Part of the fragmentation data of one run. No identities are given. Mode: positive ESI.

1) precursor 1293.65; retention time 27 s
<m_z>456.12 502.44 556.56 630.76 828.75 919.36 971.43 1015.19 1020.08 1035.37 1040.75 1064.36 1139.28 1235.19 1247.36 1260.13 1260.84 1261.55 1266.16 1275.15 1276.52 1293.54</m_z>
<abundance>8 16 22 16 11 19 21 30 12 21 14 25 9 17 17 10 35 10 14 34 10 100</abundance>

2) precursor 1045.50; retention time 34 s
<m_z>515.70 572.35 577.08 577.92 608.01 743.55 923.26 963.19 1001.39 1009.78 1027.30 1045.41</m_z>
<abundance>8 8 10 6 4 10 6 6 16 10 39 100</abundance>

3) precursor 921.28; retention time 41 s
<m_z>429.98 489.04 534.87 593.15 596.64 625.18 641.46 642.28 643.13 643.91 806.25 828.04 829.86 857.53 871.20 875.90 885.51 888.19 889.34 902.18 903.23 921.37</m_z>
<abundance>4 4 3 3 3 33 11 7 100 3 4 3 3 3 7 3 3 6 4 5 25 14</abundance>

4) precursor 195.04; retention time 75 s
<m_z>88.91 129.68 132.82 137.03 137.95 150.75 153.70 171.53 175.82 176.64 178.14 194.91</m_z>
<abundance>8 9 16 4 100 1 2 2 2 3 1 16</abundance>

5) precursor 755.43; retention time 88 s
<m_z>452.18 589.27 621.39 622.38 638.27 697.41 698.26 755.39</m_z>
<abundance>1 2 34 11 1 1 1 100</abundance>

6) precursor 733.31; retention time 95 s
<m_z>272.05 322.03 493.09 507.09 683.14 701.29</m_z>
<abundance>2 24 4 36 4 100</abundance>

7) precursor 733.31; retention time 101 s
<m_z>272.09 322.02 493.01 507.10 606.25 683.22 700.47 701.30</m_z>
<abundance>2 22 5 40 2 4 2 100</abundance>

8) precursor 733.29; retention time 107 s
<m_z>272.06 289.93 322.01 493.17 507.10 683.15 701.30</m_z>
<abundance>2 1 24 6 42 3 100</abundance>

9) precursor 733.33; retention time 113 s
<m_z>322.03 493.05 507.09 683.14 701.30</m_z>
<abundance>23 6 43 2 100</abundance>

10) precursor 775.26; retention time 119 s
<m_z>331.96 364.02 549.10 743.28</m_z>
<abundance>2 22 39 100</abundance>

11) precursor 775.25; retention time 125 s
<m_z>332.04 364.02 516.81 535.07 549.07 743.27</m_z>
<abundance>2 25 1 1 43 100</abundance>

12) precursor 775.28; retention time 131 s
<m_z>364.01 549.12 743.28</m_z>
<abundance>27 44 100</abundance>

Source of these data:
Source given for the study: six distinct collections of cyanobacteria
Acquired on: LCQ Classic
Preparation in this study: Cyanobacterial extracts fractionated into nine fractions by polarity; LC-MS/MS on an LCQ Classic.
Fraction: H
Project: Molecular networking as a dereplication strategy-Figure 3
